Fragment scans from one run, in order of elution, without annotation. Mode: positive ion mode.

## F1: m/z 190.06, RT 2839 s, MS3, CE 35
118.912 22
130.964 6
162.152 12
172.048 100
173.099 7

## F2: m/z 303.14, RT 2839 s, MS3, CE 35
172.139 5
190.031 100
258.393 10
285.319 15

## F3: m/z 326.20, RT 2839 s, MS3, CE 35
213.062 79
227.067 51
281.196 100

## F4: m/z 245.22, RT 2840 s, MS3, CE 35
86.052 100
132.146 15
170.905 10
199.111 68
216.521 4
227.220 70

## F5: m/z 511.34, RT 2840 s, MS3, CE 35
255.090 35
283.070 57
342.264 5
382.290 100
483.257 60
494.277 4

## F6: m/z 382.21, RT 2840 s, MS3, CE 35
255.135 12
283.130 100

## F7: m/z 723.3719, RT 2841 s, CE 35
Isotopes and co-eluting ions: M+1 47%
374.208 5
445.257 4
505.288 100
592.268 46
705.285 12

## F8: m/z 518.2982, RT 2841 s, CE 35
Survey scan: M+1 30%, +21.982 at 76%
301.243 32
318.191 100
369.136 51
387.122 29
405.242 8
472.295 13
482.390 5
500.240 65

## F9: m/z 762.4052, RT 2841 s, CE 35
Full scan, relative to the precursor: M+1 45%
300.191 100
316.289 8
420.211 10
463.215 35
466.263 9
475.374 12
542.350 6
560.361 18
562.110 18
578.721 6
579.464 9
608.997 7
613.425 33
631.299 74
649.336 6
726.282 13
744.265 42
754.143 7

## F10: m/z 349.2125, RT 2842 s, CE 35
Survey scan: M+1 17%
190.061 100
303.128 7
331.198 6

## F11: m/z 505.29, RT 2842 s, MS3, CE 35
199.060 9
227.074 68
279.239 30
374.241 100
390.172 4
408.252 5
418.331 15
459.225 12
487.280 35

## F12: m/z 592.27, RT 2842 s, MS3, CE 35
227.099 6
294.963 4
346.103 5
366.324 8
374.318 42
399.244 38
406.336 8
427.169 50
432.337 5
445.411 7
477.352 7
491.260 7
521.292 5
523.183 5
546.341 6
547.403 8
564.360 58
574.385 100

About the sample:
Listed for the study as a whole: food metagenome, blank sample
MS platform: LTQ-FT (Thermo Fisher Scientific)
This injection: organism: food metagenome; food: Natto
Dataset: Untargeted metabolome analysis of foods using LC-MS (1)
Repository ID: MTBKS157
